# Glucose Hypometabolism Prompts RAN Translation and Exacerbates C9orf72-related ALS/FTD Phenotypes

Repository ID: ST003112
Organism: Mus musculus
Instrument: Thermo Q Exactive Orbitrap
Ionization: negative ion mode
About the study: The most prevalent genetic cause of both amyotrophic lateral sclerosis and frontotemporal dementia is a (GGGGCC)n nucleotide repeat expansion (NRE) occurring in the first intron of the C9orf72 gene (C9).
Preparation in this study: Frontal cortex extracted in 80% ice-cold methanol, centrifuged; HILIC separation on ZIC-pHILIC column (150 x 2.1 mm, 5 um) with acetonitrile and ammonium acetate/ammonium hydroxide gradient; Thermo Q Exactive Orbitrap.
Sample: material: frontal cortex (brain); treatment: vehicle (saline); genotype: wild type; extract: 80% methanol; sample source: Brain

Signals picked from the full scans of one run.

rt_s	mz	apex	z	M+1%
940	168.990	5.0e4	-	-
940	125.900	3.0e4	-	-
942	234.913	8.1e4	-	-
942	360.970	3.5e4	-	-
942	432.125	3.4e4	-	-
942	128.030	2.8e4	-	-
942	254.991	2.4e4	-	-
943	252.924	1.7e5	-	-
943	312.891	5.2e4	-	-
943	190.952	4.3e4	-	-
943	348.912	3.1e4	-	-
943	528.925	2.6e4	-	-
944	116.983	4.6e4	-	-
944	295.996	2.4e4	-	-
944	408.889	2.2e4	-	-
946	240.870	2.5e4	-	-
947	223.025	2.9e4	-	-
948	404.131	1.4e5	1	18
948	414.887	2.5e4	-	-
950	119.025	2.9e4	-	-
950	492.864	2.1e4	-	-
951	122.025	1.6e5	-	-
951	229.953	3.8e4	-	-
952	406.902	1.7e5	1	21
952	484.879	5.3e4	-	-
952	307.080	4.9e4	-	-
952	119.030	2.8e4	-	-
952	125.900	2.8e4	-	-
952	209.030	2.4e4	-	-
954	289.010	2.3e4	-	-
954	376.099	2.2e4	-	-
954	166.965	2.0e4	-	-
955	579.026	7.6e4	1	15
955	390.115	5.9e4	-	-
956	119.039	5.0e4	-	-
956	128.040	2.6e4	-	-
958	370.038	2.5e4	-	-
960	294.029	4.4e4	-	-
962	191.012	6.1e4	-	-
966	237.007	3.4e5	1	9
966	85.029	2.8e5	1	4
966	197.009	2.7e4	-	-
966	128.030	2.4e4	-	-
968	119.039	3.3e4	-	-
971	190.949	2.7e4	-	-
972	248.023	8.4e4	-	-
972	204.033	3.3e4	-	-
972	128.040	2.4e4	-	-
972	128.030	2.3e4	-	-
974	133.014	2.0e5	-	-
974	262.953	2.7e4	-	-
974	141.011	2.5e4	-	-
974	119.030	2.5e4	-	-
975	206.997	3.5e4	-	-
975	191.087	2.3e4	-	-
978	120.035	9.3e4	-	-
978	119.000	2.2e4	-	-
979	125.900	2.9e4	-	-
982	158.993	5.3e4	-	-
983	260.975	5.1e4	-	-
983	119.030	2.6e4	-	-
984	181.014	2.2e4	-	-
986	210.931	8.1e4	-	-
987	179.035	4.1e4	-	-
990	139.051	2.9e4	-	-
990	168.066	2.2e4	-	-
991	128.030	2.5e4	-	-
991	173.045	2.3e4	-	-
993	128.040	2.4e4	-	-
994	116.035	2.9e5	-	-
994	111.020	2.7e5	-	-
994	131.035	1.7e5	-	-
994	114.936	5.7e4	-	-
994	223.025	3.5e4	-	-
994	125.900	2.4e4	-	-
995	204.970	2.9e4	-	-
995	119.000	2.0e4	-	-
998	174.988	3.1e4	-	-
998	119.030	2.7e4	-	-
999	100.985	4.7e4	-	-
999	141.011	3.1e4	-	-
1001	128.030	2.2e4	-	-
1002	167.046	2.5e4	-	-
1003	173.957	1.4e5	1	17
1003	328.984	3.2e4	-	-
1003	345.015	2.6e4	-	-
1003	125.900	2.2e4	-	-
1003	286.974	2.1e4	-	-
1005	130.051	1.5e5	1	7
1005	305.023	6.7e4	-	-
1005	282.957	4.2e4	-	-
1006	387.026	4.0e4	-	-
1006	125.044	3.2e4	-	-
1008	178.043	1.3e5	-	-
1008	123.056	6.6e4	-	-
1009	141.021	2.6e4	-	-
1010	142.020	1.9e5	-	-
1010	116.972	4.3e4	-	-
1010	127.001	4.0e4	-	-
1010	237.004	3.0e4	-	-
